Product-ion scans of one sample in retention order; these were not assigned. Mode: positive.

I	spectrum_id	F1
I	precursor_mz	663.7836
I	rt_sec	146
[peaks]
307.9597; 10
495.0818; 24
499.6565; 9
551.1670; 99
551.3807; 9
552.1971; 20
552.4336; 13
555.1155; 9
582.8340; 9
606.5853; 10
607.3552; 100
608.3989; 12
634.0245; 13
643.0844; 8

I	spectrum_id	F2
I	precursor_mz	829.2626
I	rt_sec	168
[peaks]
328.7890; 18
345.9282; 11
402.8657; 10
430.9593; 8
576.9092; 14
577.2076; 10
578.9731; 100
580.0964; 16
784.0104; 10
791.7615; 13
792.2715; 9
808.6466; 9
811.0846; 8
811.2544; 9

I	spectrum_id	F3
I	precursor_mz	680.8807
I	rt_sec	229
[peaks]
319.8965; 16
348.9283; 23
350.8515; 20
351.1315; 22
351.9250; 100
440.7720; 15
486.9544; 18
508.9279; 15
589.0846; 17
625.0106; 15
635.5219; 14
645.0233; 22
659.0234; 40
661.0186; 29

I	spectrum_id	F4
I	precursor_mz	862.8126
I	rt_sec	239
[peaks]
440.0063; 2
440.9644; 20
441.9455; 15
442.9475; 100
667.9459; 2
710.0846; 2
845.1417; 3

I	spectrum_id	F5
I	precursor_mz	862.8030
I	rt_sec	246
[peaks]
370.9278; 5
392.9937; 8
450.9078; 7
481.6805; 9
531.3663; 5
532.0178; 100
532.9618; 20
533.1052; 11
534.0479; 14
592.0130; 9
599.8795; 5
678.3657; 5
818.2825; 5
844.6475; 7

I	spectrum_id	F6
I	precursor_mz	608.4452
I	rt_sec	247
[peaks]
177.0132; 12
220.9764; 11
486.8349; 8
495.0081; 8
530.7529; 8
534.5237; 10
546.9904; 8
551.1519; 12
565.0167; 14
588.0252; 8
589.1815; 23
590.4600; 13
591.2521; 100
592.1984; 12

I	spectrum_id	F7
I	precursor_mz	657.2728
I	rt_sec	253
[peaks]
361.9619; 2
485.9798; 19
487.0656; 8
503.9817; 9
504.3348; 2
504.9083; 2
621.1506; 16
622.2043; 7
639.1608; 100
640.1261; 33

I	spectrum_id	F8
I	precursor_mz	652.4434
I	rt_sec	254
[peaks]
311.9993; 10
320.9922; 31
321.9498; 15
341.9319; 30
376.8345; 12
428.7756; 20
438.8029; 14
500.9770; 13
587.1211; 10
589.0178; 10
617.1171; 12
634.0234; 13
635.2841; 100
636.3171; 16

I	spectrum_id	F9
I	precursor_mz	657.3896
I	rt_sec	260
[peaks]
465.7405; 6
486.0419; 16
502.0536; 4
503.0928; 14
503.9681; 7
595.0222; 4
613.0220; 5
621.0894; 22
622.0801; 12
637.0723; 11
637.9671; 5
638.1093; 6
639.1375; 100
640.1370; 35

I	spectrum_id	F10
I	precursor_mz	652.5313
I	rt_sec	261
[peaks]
215.9278; 43
359.1473; 35
370.8804; 56
388.8343; 34
438.3084; 42
484.8967; 41
491.7410; 45
530.0840; 33
562.0116; 47
615.8967; 38
634.0395; 40
635.1419; 100
635.3956; 45
636.3300; 96

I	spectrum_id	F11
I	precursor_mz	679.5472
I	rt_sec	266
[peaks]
435.0805; 48
435.9997; 17
464.8975; 16
506.0850; 20
511.9598; 20
544.0223; 14
548.3333; 77
567.1891; 14
659.2316; 15
660.0449; 30
660.9785; 14
661.4738; 100
662.1796; 69
662.4671; 32

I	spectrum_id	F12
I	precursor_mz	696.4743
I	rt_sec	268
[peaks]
372.8656; 38
394.8499; 44
425.8037; 53
441.8061; 100
499.7274; 56
499.9489; 69
546.0850; 73
560.9514; 53
594.1782; 54
651.1204; 42
658.1650; 44
676.1184; 67
678.0556; 68
679.2580; 86

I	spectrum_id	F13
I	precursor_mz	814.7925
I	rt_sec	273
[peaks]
362.1013; 18
457.1644; 33
475.1786; 37
493.2065; 22
570.4120; 33
571.3274; 16
588.3127; 44
589.3523; 27
683.5406; 18
701.4351; 66
702.4788; 27
796.5849; 100
797.5600; 61
798.5238; 24

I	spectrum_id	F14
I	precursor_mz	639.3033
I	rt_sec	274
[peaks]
212.0434; 15
269.9745; 33
298.9051; 16
357.9280; 14
402.0436; 18
402.9090; 27
485.9405; 42
486.9464; 18
596.0938; 14
619.1867; 42
620.0934; 24
621.1448; 100
622.0400; 74
623.1581; 34

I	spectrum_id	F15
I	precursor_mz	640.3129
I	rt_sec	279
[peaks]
352.9805; 29
361.8972; 16
442.9359; 20
447.0315; 15
461.0067; 100
461.9414; 41
502.9543; 30
516.1617; 16
607.0767; 15
620.1149; 38
621.1166; 42
622.1921; 69
623.1118; 38
625.2067; 55

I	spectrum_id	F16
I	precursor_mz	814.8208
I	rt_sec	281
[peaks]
442.8110; 23
457.1738; 43
494.1155; 28
533.9974; 26
570.2778; 42
588.2812; 50
623.0906; 35
643.1136; 28
683.4443; 42
778.0847; 27
794.9869; 33
796.5557; 100
797.2769; 23
797.5605; 85

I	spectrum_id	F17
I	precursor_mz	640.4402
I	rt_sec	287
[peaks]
363.9420; 8
461.0302; 16
467.9067; 9
485.9395; 11
487.9991; 68
501.0070; 12
502.0370; 13
503.0153; 11
504.0434; 7
620.1121; 13
621.1424; 15
622.1428; 40
623.1243; 100
625.1422; 9

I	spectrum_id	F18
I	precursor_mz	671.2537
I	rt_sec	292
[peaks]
344.9047; 3
346.9162; 100
347.9065; 16
469.8819; 3
488.0317; 3
504.9819; 5
507.0815; 3
546.0051; 8
639.0865; 7
650.9717; 3
652.1266; 3
653.1497; 17
654.0808; 4
654.3348; 4

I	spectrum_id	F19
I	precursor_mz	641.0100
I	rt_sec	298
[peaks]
350.9586; 16
433.9393; 5
460.0039; 16
460.9778; 13
485.9535; 61
486.8957; 11
488.0164; 33
488.9525; 9
503.0242; 28
503.9737; 8
621.0851; 42
622.1807; 24
623.1703; 100
624.1943; 18

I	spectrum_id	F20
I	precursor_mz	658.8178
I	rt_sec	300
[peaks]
333.9088; 38
334.9332; 19
335.9126; 8
344.8275; 22
345.8842; 18
368.8654; 7
623.0895; 12
639.1150; 40
640.0571; 16
640.3130; 8
640.5458; 9
641.1453; 100
642.2597; 6
656.1904; 12

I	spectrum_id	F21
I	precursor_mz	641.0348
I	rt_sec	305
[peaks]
213.9922; 9
402.1156; 12
475.9252; 9
485.9370; 31
486.0810; 9
486.9126; 15
487.9315; 26
502.9323; 15
591.1022; 16
621.1299; 39
622.1860; 77
623.0721; 100
623.2098; 12
624.1464; 22

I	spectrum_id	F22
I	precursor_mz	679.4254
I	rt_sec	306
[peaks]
295.0219; 32
353.0859; 37
428.9593; 60
515.9941; 44
534.1169; 33
564.9287; 42
643.1314; 54
659.2883; 33
660.0850; 82
660.9706; 71
661.3034; 100
662.1904; 100
663.2531; 30
663.5095; 36

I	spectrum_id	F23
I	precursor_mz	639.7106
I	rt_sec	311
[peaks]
295.9938; 23
307.8796; 15
350.9229; 40
428.9764; 20
453.8883; 17
486.0026; 100
486.9518; 25
504.0335; 46
505.0961; 18
533.0305; 13
565.1392; 23
589.0742; 19
621.1415; 94
622.1031; 27

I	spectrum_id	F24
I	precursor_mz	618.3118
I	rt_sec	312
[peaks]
306.0656; 12
324.9679; 32
350.9791; 49
352.2815; 9
455.0475; 39
456.0537; 15
480.9850; 100
487.9716; 24
512.1155; 8
573.2010; 9
586.1056; 14
598.0073; 13
598.9125; 10
601.1210; 18

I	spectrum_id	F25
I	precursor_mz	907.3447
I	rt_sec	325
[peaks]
318.9644; 20
460.7584; 4
462.9221; 13
464.9808; 100
466.9220; 3
468.9833; 6
611.1108; 6
616.0033; 4
744.9594; 4
804.6480; 4
813.3375; 4
887.1237; 6
888.0074; 4
889.2538; 7

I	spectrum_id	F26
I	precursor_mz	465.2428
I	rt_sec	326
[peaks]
271.9285; 6
317.7784; 6
318.9222; 100
319.8895; 12
347.0827; 4
375.1184; 12
393.0691; 7
409.2126; 4
411.0504; 5
411.2358; 10
419.9287; 6
444.9792; 13
445.9515; 4
447.1180; 10

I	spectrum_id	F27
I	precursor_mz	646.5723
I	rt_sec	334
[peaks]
334.9609; 21
465.8612; 21
494.9305; 13
519.9609; 21
537.9833; 20
538.9794; 19
555.9866; 100
556.9813; 47
557.9834; 15
585.0947; 46
610.0926; 34
611.0697; 28
628.1012; 27
629.0860; 35

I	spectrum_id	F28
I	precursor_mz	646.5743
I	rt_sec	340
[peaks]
465.8881; 13
493.9463; 16
519.9447; 15
520.9736; 14
537.9604; 23
538.9948; 15
553.9971; 10
555.9928; 100
556.9786; 45
557.9874; 10
585.0383; 17
610.0714; 36
611.0914; 12
628.0632; 20

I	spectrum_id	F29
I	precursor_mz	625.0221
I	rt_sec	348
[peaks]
317.0541; 14
324.9232; 9
350.8102; 16
423.9291; 7
459.9313; 11
461.9324; 17
462.1980; 8
485.9915; 41
487.0390; 17
487.9981; 100
489.0210; 16
490.8663; 7
605.1537; 16
607.1530; 16

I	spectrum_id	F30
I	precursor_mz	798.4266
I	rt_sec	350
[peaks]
444.9283; 39
500.8353; 33
501.9581; 41
621.9603; 31
629.1493; 44
630.1017; 31
637.1408; 68
647.1711; 36
678.0184; 100
753.0978; 72
763.3379; 33
778.2041; 47
780.2513; 93
781.1947; 48

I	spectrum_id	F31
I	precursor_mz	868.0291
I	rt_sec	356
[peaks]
413.0016; 34
505.1480; 30
518.0571; 38
575.1636; 57
624.0218; 40
628.0901; 32
690.3051; 27
722.3354; 28
831.2664; 27
848.0940; 61
848.8956; 36
849.4525; 100
849.6533; 31
850.4590; 90

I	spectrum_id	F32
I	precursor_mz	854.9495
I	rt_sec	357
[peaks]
350.9908; 88
561.0261; 62
562.0530; 90
603.1781; 75
638.2951; 100
651.2718; 68
701.1155; 64
723.0847; 60
766.3038; 63
779.1787; 61
809.1021; 55
819.7721; 72
826.9910; 57
835.2462; 69

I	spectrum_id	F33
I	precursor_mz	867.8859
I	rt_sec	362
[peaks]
394.9913; 54
508.9141; 77
552.9596; 64
690.2721; 55
819.1469; 53
820.1780; 98
823.2323; 68
831.1401; 55
847.1714; 64
848.0615; 89
848.3554; 88
848.9670; 61
849.3080; 100
850.2828; 50

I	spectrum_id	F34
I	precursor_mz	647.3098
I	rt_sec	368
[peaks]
289.9595; 27
468.0363; 38
472.0843; 32
484.0185; 100
485.9592; 35
497.8990; 27
509.9521; 53
516.8994; 33
524.9193; 29
531.9911; 28
601.1411; 28
628.0721; 30
629.0167; 28
631.0839; 33

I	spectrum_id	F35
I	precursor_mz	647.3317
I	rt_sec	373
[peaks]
455.9299; 52
487.0218; 46
497.4916; 100
500.9591; 42
553.8284; 71
556.9842; 82
582.0078; 46
582.1504; 40
584.2092; 44
599.0422; 52
602.0532; 47
627.2733; 46
628.4317; 43
630.1155; 45

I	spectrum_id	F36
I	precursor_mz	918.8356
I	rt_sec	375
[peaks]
355.9907; 23
501.9758; 31
509.1470; 18
528.0951; 37
546.0862; 100
547.0831; 17
706.0936; 44
710.2674; 55
748.0844; 19
754.3343; 17
874.2573; 23
898.9949; 20
899.4160; 30
900.3143; 69

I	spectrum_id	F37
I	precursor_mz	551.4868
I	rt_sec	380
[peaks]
255.0223; 5
294.8967; 9
307.2090; 6
324.9287; 7
436.8968; 10
465.8051; 4
479.9930; 13
515.2717; 8
519.2620; 6
520.0886; 13
520.2441; 4
533.2986; 100
534.2081; 33
535.2819; 8

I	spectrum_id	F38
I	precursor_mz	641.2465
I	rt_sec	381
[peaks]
218.1395; 10
267.0531; 14
472.8916; 100
473.0810; 31
473.8314; 25
495.1154; 10
525.2092; 10
593.0844; 12
604.9785; 26
605.9357; 11
622.2720; 21
622.9625; 63
623.1082; 17
623.7256; 20

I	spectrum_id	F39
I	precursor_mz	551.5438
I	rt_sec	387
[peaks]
278.7724; 11
289.0846; 16
302.9516; 11
303.9905; 18
345.9280; 13
365.8654; 15
367.0240; 11
389.9471; 17
420.1155; 11
505.1780; 14
515.0846; 12
533.3403; 100
534.1680; 32
537.1470; 16

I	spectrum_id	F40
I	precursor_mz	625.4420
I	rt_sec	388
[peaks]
200.8584; 10
264.9522; 7
306.8357; 25
324.9266; 49
325.9280; 12
350.9254; 51
363.0405; 9
462.0428; 100
462.9218; 28
477.1780; 7
487.9951; 90
488.9717; 16
507.9562; 9
605.9824; 8

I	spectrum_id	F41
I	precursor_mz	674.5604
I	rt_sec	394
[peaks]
525.0884; 14
539.9931; 12
551.0684; 20
552.0034; 17
566.0320; 37
567.0197; 18
568.9356; 14
569.9974; 11
584.0417; 100
585.0072; 36
602.0171; 12
638.1544; 22
656.1483; 24
657.1499; 16

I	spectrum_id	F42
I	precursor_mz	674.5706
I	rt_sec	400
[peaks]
323.0843; 54
369.9906; 55
441.9279; 37
457.0843; 42
496.8363; 43
499.0235; 100
523.0844; 35
534.9907; 35
564.1505; 35
584.0909; 83
598.8347; 34
643.4911; 36
655.0309; 54
656.3356; 42

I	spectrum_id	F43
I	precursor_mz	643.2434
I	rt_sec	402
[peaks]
332.9230; 15
333.1896; 6
405.0841; 6
454.8714; 23
472.9189; 100
473.8892; 15
510.7404; 7
604.3231; 7
604.9241; 26
605.1346; 11
605.9208; 18
607.0581; 12
623.0418; 75
624.1033; 28

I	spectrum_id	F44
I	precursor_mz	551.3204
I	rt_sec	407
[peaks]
284.9285; 22
295.0858; 23
306.9460; 25
337.9278; 10
344.8963; 9
377.9605; 24
438.8343; 13
513.8352; 9
519.9906; 17
531.2010; 15
531.4316; 13
532.4032; 15
533.1931; 100
534.2817; 60

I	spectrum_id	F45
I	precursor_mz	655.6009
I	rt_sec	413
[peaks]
487.0531; 3
523.0995; 19
524.1979; 5
578.1401; 3
582.1260; 14
583.2047; 10
595.1882; 16
596.1637; 100
597.1469; 48
598.1388; 8
609.1371; 5
637.2062; 32
638.2164; 11
639.1719; 5

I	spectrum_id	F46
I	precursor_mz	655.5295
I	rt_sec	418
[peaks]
359.9592; 14
486.8988; 13
491.8548; 20
516.1094; 14
593.1540; 15
596.1562; 100
597.1086; 51
607.9910; 12
617.0538; 24
621.1014; 46
623.1413; 18
637.0649; 40
637.4719; 17
638.2596; 10

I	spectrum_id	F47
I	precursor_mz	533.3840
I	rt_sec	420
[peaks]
234.9590; 31
290.8344; 23
299.0530; 22
344.9908; 25
399.9595; 33
429.0846; 38
476.6780; 24
501.0374; 20
501.9399; 56
513.2240; 40
514.1467; 34
515.1091; 100
516.3801; 23
517.2159; 27

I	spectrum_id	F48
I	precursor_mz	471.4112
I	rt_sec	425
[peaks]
409.1872; 100
410.1771; 25
425.1694; 78
426.1458; 18
453.1462; 51
454.1938; 10

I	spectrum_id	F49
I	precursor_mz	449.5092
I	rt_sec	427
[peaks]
349.1755; 31
350.1768; 14
367.1674; 9
368.1827; 3
377.1719; 19
378.1464; 9
395.1631; 85
396.1318; 29
413.1329; 100
414.1222; 17
431.1184; 6

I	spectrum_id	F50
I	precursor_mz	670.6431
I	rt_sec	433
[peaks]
550.9751; 21
567.0190; 12
568.0051; 13
569.0422; 10
583.0713; 23
583.9711; 27
596.0426; 24
597.0713; 15
598.9670; 13
634.1238; 15
650.1341; 14
652.0908; 100
653.0701; 49
656.1239; 14

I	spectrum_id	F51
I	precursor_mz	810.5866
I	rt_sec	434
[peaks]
293.9246; 3
330.0437; 3
456.0932; 7
457.0303; 10
458.0888; 100
459.0800; 21
485.0804; 2
500.1087; 2
502.1312; 7
503.1059; 20
670.0547; 2

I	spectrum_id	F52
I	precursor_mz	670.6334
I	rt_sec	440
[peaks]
337.9282; 21
496.8342; 26
497.7097; 22
539.8379; 26
566.9572; 26
578.9292; 25
582.9550; 29
583.9169; 40
597.1196; 31
625.0931; 33
626.0718; 21
634.0245; 50
652.1029; 100
653.0255; 40

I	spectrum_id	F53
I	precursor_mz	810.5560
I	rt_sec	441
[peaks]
458.0456; 100
458.1967; 21
469.8034; 16
502.0920; 16
503.1281; 29
654.8973; 15
671.3214; 19
691.4293; 14
709.8466; 18
767.1274; 17
773.2847; 16
775.0856; 22
784.6158; 23
790.3008; 17

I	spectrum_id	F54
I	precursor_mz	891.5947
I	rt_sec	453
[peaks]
343.9426; 11
344.9827; 3
418.9917; 4
419.9908; 3
436.0738; 3
437.1530; 3
453.9966; 11
471.1607; 7
472.0479; 100
473.0785; 85
474.0489; 18
700.1825; 2
760.0846; 2
873.4224; 2

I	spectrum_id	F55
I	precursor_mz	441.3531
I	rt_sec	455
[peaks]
227.8662; 30
253.0835; 10
268.9280; 23
271.9592; 25
279.1165; 39
299.0536; 22
329.1452; 11
338.7720; 57
381.0844; 43
390.9281; 30
403.2411; 22
412.0531; 25
421.1745; 100
423.0486; 49

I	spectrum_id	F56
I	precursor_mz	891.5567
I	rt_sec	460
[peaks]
423.9295; 52
471.4337; 65
481.0530; 59
511.0532; 100
723.1785; 58
765.9281; 54
768.2609; 77
802.8344; 49
805.2092; 58
844.8351; 66
850.0224; 50
869.4326; 58
870.9940; 49
875.0544; 57

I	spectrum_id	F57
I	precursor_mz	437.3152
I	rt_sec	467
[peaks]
257.9593; 90
303.0149; 50
362.1781; 25
363.2592; 100
379.1763; 18
381.1211; 32
382.6573; 33
398.9581; 14
399.2184; 20
417.2402; 20
418.1369; 42
419.0513; 11
420.2092; 48

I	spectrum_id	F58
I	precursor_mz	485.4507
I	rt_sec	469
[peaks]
188.1385; 83
211.9279; 59
223.9281; 55
312.2098; 29
339.1468; 48
367.8041; 100
423.1799; 76
425.8971; 100
440.1154; 50
446.9605; 60
454.1154; 33
465.7408; 32
467.1189; 63
468.1154; 47

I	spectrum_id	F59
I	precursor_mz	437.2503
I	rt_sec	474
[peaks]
122.8317; 15
201.9904; 16
210.0530; 16
254.9592; 10
302.9266; 100
303.0855; 37
363.0621; 13
379.2403; 10
381.1742; 28
382.1468; 11
396.9908; 10
399.1364; 28
399.6852; 24
419.1468; 10

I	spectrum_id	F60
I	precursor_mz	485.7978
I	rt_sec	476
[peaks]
150.9597; 11
267.9031; 35
297.9703; 20
311.9994; 16
355.8707; 11
357.3355; 9
357.9415; 100
358.9826; 12
432.9810; 16
450.0748; 12
451.0852; 19
467.3054; 10
468.0981; 25
469.1714; 11

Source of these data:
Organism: Fungi
MS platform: amaZon X
Preparation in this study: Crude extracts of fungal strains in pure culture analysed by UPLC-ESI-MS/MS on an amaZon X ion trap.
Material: crude extract of pure fungal culture
Setting: root endosphere isolate
Method: UPLC-ESI-MS/MS, amaZon X
Data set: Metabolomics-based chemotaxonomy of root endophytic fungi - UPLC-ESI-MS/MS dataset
